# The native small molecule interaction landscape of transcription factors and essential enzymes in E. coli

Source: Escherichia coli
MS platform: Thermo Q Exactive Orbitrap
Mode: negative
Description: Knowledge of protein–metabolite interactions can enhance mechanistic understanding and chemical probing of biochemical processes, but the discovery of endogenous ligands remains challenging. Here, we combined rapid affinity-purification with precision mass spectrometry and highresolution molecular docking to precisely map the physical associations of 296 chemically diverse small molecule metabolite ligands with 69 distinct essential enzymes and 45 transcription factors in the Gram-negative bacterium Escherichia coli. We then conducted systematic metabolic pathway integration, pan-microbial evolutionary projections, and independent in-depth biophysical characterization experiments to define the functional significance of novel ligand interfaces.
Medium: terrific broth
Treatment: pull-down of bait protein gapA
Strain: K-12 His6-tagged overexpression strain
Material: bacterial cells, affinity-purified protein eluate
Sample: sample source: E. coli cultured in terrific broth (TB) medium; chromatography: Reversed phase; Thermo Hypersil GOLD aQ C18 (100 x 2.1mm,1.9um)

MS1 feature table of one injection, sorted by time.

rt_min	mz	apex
7.29	673.419	1.2e5
7.29	275.169	8.2e4
7.29	245.030	8.1e4
7.29	405.065	6.4e4
7.29	219.142	5.7e4
7.29	563.298	5.6e4
7.29	303.018	4.9e4
7.29	226.006	4.0e4
7.31	412.176	1.4e5
7.31	175.075	1.4e5
7.31	132.899	1.4e5
7.31	294.830	1.2e5
7.31	137.891	1.1e5
7.31	445.186	9.9e4
7.31	273.883	7.4e4
7.31	214.859	7.3e4
7.31	262.818	6.1e4
7.31	316.779	5.7e4
7.31	651.350	4.6e4
7.33	397.332	1.4e5
7.33	323.169	8.7e4
7.33	339.181	5.3e4
7.33	260.818	4.4e4
7.33	695.377	4.3e4
7.33	369.192	4.1e4
7.33	607.326	4.0e4
7.33	739.403	3.6e4
7.35	467.373	6.0e4
7.37	315.057	3.8e4
7.39	411.093	7.4e4
7.39	229.965	5.3e4
7.41	191.107	4.4e4
7.41	373.045	4.2e4
7.41	431.228	4.1e4
7.41	257.066	3.6e4
7.41	149.951	3.4e4
7.41	216.830	3.1e4
7.43	243.018	6.1e4
7.43	177.091	5.1e4
7.43	169.016	4.9e4
7.43	411.347	4.8e4
7.43	159.102	4.1e4
7.43	247.118	4.1e4
7.43	169.122	3.0e4
7.45	301.238	1.5e5
7.45	223.133	7.0e4
7.45	135.080	5.9e4
7.45	385.186	5.5e4
7.45	221.800	5.1e4
7.45	241.180	4.6e4
7.45	391.197	3.8e4
7.45	194.045	3.7e4
7.45	289.093	3.7e4
7.45	403.233	3.6e4
7.45	401.218	3.4e4
7.45	359.207	3.4e4
7.45	256.846	3.0e4
7.47	189.131	6.5e4
7.47	471.260	4.8e4
7.47	149.096	4.6e4
7.47	301.092	4.5e4
7.47	170.118	4.3e4
7.47	193.086	4.3e4
7.47	179.070	4.2e4
7.47	285.171	4.1e4
7.47	111.007	3.6e4
7.49	299.026	1.4e5
7.51	214.832	9.6e4
7.51	335.189	8.2e4
7.51	465.101	4.6e4
7.51	183.138	3.7e4
7.53	399.990	1.5e5
7.53	136.006	1.3e5
7.53	409.166	1.2e5
7.53	335.171	9.7e4
7.53	708.455	9.2e4
7.53	365.176	8.2e4
7.53	337.184	8.2e4
7.53	375.024	7.3e4
7.53	733.453	7.0e4
7.53	311.974	5.1e4
7.53	284.974	4.7e4
7.53	339.145	4.4e4
7.53	285.244	4.2e4
7.53	163.039	4.1e4
7.53	166.993	3.6e4
7.55	399.202	4.5e4
7.55	181.035	4.2e4
7.55	297.170	3.8e4
7.57	270.812	4.4e4
7.59	133.065	1.5e5
7.59	459.202	1.2e5
7.59	352.285	8.1e4
7.59	219.102	7.3e4
7.59	297.279	6.3e4
7.59	164.060	6.2e4
7.59	303.199	5.5e4
7.61	125.899	1.5e5
7.61	359.262	1.5e5
7.61	227.055	3.9e4
